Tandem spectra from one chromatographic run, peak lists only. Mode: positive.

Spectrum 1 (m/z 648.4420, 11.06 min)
648.441/100.0%
337.105/1.3%
174.068/0.9%
438.288/0.9%
249.066/0.8%
331.206/0.8%
525.344/0.8%
505.328/0.7%
117.957/0.6%
608.978/0.6%

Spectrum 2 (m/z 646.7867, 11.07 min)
447.291/100.0%
467.310/96.6%
117.092/87.0%
337.102/76.9%
409.265/66.1%
261.127/59.3%
117.957/55.4%
505.336/53.7%
643.554/53.1%
262.130/52.0%

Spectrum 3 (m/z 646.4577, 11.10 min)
467.312/100.0%
232.114/94.4%
447.294/87.5%
621.432/73.1%
380.242/59.4%
505.335/58.7%
190.901/51.9%
409.263/50.6%
389.249/48.8%
643.515/48.1%

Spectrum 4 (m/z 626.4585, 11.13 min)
623.033/100.0%
624.034/29.2%
541.010/11.7%
559.018/4.0%
478.993/3.8%
622.034/2.9%
477.993/2.9%
477.003/2.4%
456.993/2.3%
540.006/2.3%

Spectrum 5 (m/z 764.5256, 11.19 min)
764.526/100.0%
496.842/0.6%

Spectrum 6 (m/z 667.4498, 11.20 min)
667.455/100.0%
648.107/11.9%
648.428/6.6%
664.464/3.9%

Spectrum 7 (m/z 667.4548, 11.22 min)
667.455/100.0%
648.443/4.0%
115.964/3.0%

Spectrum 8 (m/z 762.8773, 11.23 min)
737.496/100.0%
438.789/87.4%
467.312/72.9%
496.331/67.5%
255.153/59.6%
621.422/53.0%
496.839/51.0%
497.329/50.3%

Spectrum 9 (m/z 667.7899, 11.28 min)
667.788/100.0%
666.202/1.4%

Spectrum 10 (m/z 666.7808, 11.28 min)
666.782/100.0%
664.488/5.0%
648.780/4.8%

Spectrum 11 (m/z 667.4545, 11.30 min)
667.454/100.0%
89.033/0.8%
380.247/0.6%

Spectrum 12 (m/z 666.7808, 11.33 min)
666.783/100.0%
648.777/19.2%
663.465/18.0%
438.288/15.7%
311.298/14.4%
662.845/13.2%
621.420/9.9%

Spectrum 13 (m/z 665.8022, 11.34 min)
662.799/100.0%
117.090/71.3%
663.471/68.5%
663.146/65.2%
380.239/53.6%
496.811/51.4%
226.953/47.5%
389.263/44.2%

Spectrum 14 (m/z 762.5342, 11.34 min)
505.332/100.0%
667.784/94.0%
438.283/89.0%
496.832/88.0%
389.252/87.0%
351.224/86.0%
129.986/82.0%
496.328/81.0%

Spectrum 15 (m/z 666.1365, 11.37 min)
663.454/100.0%
496.330/88.5%
351.220/86.6%
215.139/80.9%
438.290/80.9%
158.963/77.1%
563.380/75.2%

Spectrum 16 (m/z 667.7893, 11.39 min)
667.789/100.0%
665.951/0.6%

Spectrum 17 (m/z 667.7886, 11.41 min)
667.454/100.0%
667.789/99.2%
668.124/65.0%
668.014/1.1%
667.114/0.9%
667.690/0.7%
667.327/0.6%
667.899/0.5%

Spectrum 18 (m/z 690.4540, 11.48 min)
687.450/100.0%
667.787/53.2%
667.453/51.2%
668.122/30.0%
687.135/29.8%
686.803/19.1%
688.446/17.1%
668.459/14.5%
686.441/10.4%
687.808/9.6%

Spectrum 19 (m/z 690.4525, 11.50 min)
687.457/100.0%
687.137/92.5%
667.456/71.3%
667.791/58.7%
668.125/47.1%
686.803/41.9%
668.463/24.0%
687.807/21.8%
668.788/19.8%
686.449/15.3%

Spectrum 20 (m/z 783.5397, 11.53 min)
783.537/100.0%
764.863/27.0%
764.525/26.6%
764.190/21.8%
781.183/19.1%
765.193/8.6%
226.949/8.1%
667.794/6.5%

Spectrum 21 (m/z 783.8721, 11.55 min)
783.872/100.0%
764.525/21.0%
764.191/14.5%
226.950/7.7%
764.865/7.1%
765.188/5.8%
782.192/5.7%
781.182/5.3%
216.919/4.1%
765.534/2.9%

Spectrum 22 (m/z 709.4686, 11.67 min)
687.138/100.0%
686.801/67.9%
687.470/51.2%
687.807/26.8%
707.171/12.0%
158.963/7.9%
226.950/6.6%
688.135/5.0%
707.467/4.7%
706.470/4.5%

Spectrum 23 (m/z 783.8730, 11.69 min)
783.873/100.0%
764.518/3.2%
764.182/2.8%
226.950/2.1%
216.920/2.1%
764.859/2.1%
782.195/1.9%
687.136/1.8%
686.789/1.8%
158.962/1.5%

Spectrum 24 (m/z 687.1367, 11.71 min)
687.137/100.0%
685.437/1.4%

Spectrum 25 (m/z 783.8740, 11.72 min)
783.874/100.0%
686.808/2.1%
764.525/1.9%
226.948/1.9%
764.195/1.8%
782.192/1.2%
352.897/1.1%
764.862/1.0%
781.196/1.0%

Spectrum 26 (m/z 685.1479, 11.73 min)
158.961/100.0%
447.289/91.8%
226.951/81.1%
409.268/73.8%
467.305/68.0%
216.920/65.6%
679.471/63.9%

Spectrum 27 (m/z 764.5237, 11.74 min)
764.528/100.0%
135.003/12.6%
226.949/10.4%
686.800/6.8%
216.924/6.7%
218.925/4.3%
129.985/4.2%

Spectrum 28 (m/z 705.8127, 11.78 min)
687.135/100.0%
686.800/92.5%
705.810/56.5%
687.469/47.7%
687.802/22.4%
226.950/22.0%
200.949/10.8%
90.975/7.2%
687.080/6.2%
158.964/6.0%

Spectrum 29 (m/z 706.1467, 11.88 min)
706.148/100.0%
687.138/26.0%
686.803/21.5%
226.950/15.3%
687.470/14.2%
687.805/10.7%
158.965/5.6%
90.974/4.5%
129.988/4.4%
200.949/4.2%

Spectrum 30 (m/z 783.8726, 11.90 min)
783.873/100.0%
226.951/1.6%
216.922/0.7%
782.193/0.6%
782.225/0.6%
781.186/0.5%

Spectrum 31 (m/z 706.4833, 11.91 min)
706.483/100.0%
686.804/11.2%
687.133/6.9%
687.464/4.3%
226.950/4.1%
687.802/3.1%
158.962/3.0%
90.976/2.2%
243.939/1.8%
216.923/1.6%

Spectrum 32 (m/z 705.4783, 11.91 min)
705.478/100.0%
687.132/29.0%
226.950/23.0%
686.806/18.0%
158.963/14.7%
129.984/14.7%
216.921/10.4%
687.494/9.5%
135.003/8.6%
265.961/8.2%

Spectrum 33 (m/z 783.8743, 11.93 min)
783.874/100.0%
782.185/1.1%
226.953/1.0%
216.919/0.8%
438.286/0.7%

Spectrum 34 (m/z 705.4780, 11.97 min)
705.478/100.0%
226.952/52.1%
265.963/18.5%
158.967/18.1%
686.804/14.8%
355.071/13.7%
467.307/13.5%
341.019/13.0%
140.070/11.6%
216.919/10.4%

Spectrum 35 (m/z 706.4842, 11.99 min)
706.484/100.0%
226.950/1.5%
686.807/1.3%
687.132/0.9%
216.928/0.6%
233.041/0.6%
265.958/0.6%

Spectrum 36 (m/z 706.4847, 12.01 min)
706.484/100.0%
226.948/1.6%
216.923/1.4%
200.950/0.8%
686.788/0.7%
447.303/0.6%
687.132/0.6%
362.925/0.5%

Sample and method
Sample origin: Homo sapiens
Acquired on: maXis
Sample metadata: method: C18 RP-UHPLC, positive, Bruker maXis Impact; material: vaginal swab; treatment: after probiotic supplement; clinical group: pregnant
Project: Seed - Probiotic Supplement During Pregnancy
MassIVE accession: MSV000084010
